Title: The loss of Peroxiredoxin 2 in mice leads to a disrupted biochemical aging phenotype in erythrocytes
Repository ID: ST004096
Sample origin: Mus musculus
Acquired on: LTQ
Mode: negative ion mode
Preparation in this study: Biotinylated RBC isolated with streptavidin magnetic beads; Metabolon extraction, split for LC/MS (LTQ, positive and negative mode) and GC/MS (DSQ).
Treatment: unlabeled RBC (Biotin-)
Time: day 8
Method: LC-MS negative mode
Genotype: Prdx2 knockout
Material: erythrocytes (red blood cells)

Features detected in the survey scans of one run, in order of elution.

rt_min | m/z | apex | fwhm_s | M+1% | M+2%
6.43 | 441.9 | 1.5e3 | 7 | - | -
6.43 | 514.9 | 1.4e3 | 4 | - | -
6.43 | 500.9 | 1.4e3 | 2 | - | -
6.43 | 322.7 | 1.3e3 | 3 | - | -
6.44 | 484.9 | 1.7e3 | 4 | - | -
6.44 | 296.2 | 1.2e3 | 9 | - | -
6.44 | 687.1 | 1.1e3 | 3 | - | -
6.44 | 529.6 | 1.1e3 | 3 | - | -
6.44 | 397.7 | 1.0e3 | 2 | - | -
6.45 | 274.8 | 4.3e3 | 6 | - | -
6.45 | 260.0 | 2.2e3 | 6 | - | -
6.45 | 235.2 | 2.0e3 | 5 | - | -
6.45 | 396.7 | 2.0e3 | 2 | - | -
6.45 | 539.8 | 1.6e3 | 4 | - | -
6.45 | 302.2 | 1.6e3 | 4 | - | -
6.45 | 657.8 | 1.4e3 | 3 | - | -
6.45 | 414.8 | 1.3e3 | 4 | - | -
6.45 | 377.8 | 1.2e3 | 5 | - | -
6.45 | 431.0 | 1.1e3 | 4 | - | -
6.45 | 273.0 | 3.0e3 | 4 | - | -
6.45 | 416.7 | 1.9e3 | 4 | - | -
6.45 | 329.5 | 1.5e3 | 7 | - | -
6.45 | 426.7 | 1.5e3 | 5 | - | -
6.45 | 466.9 | 1.3e3 | 3 | - | -
6.45 | 491.6 | 1.2e3 | 2 | - | -
6.45 | 546.7 | 1.1e3 | 3 | - | -
6.45 | 598.2 | 1.0e3 | 3 | - | -
6.46 | 272.4 | 2.5e3 | 2 | - | -
6.46 | 376.4 | 2.0e3 | 3 | - | -
6.46 | 497.4 | 1.7e3 | 3 | - | -
6.46 | 446.8 | 1.4e3 | 3 | - | -
6.46 | 368.5 | 1.3e3 | 4 | - | -
6.46 | 566.5 | 1.2e3 | 3 | 59 | -
6.46 | 390.8 | 1.1e3 | 4 | - | -
6.46 | 396.1 | 1.1e3 | 4 | - | -
6.46 | 305.0 | 1.1e3 | 3 | - | -
6.47 | 262.5 | 1.9e3 | 7 | - | -
6.47 | 420.6 | 1.4e3 | 2 | - | -
6.47 | 388.3 | 1.4e3 | 2 | - | -
6.47 | 401.6 | 1.3e3 | 4 | - | -
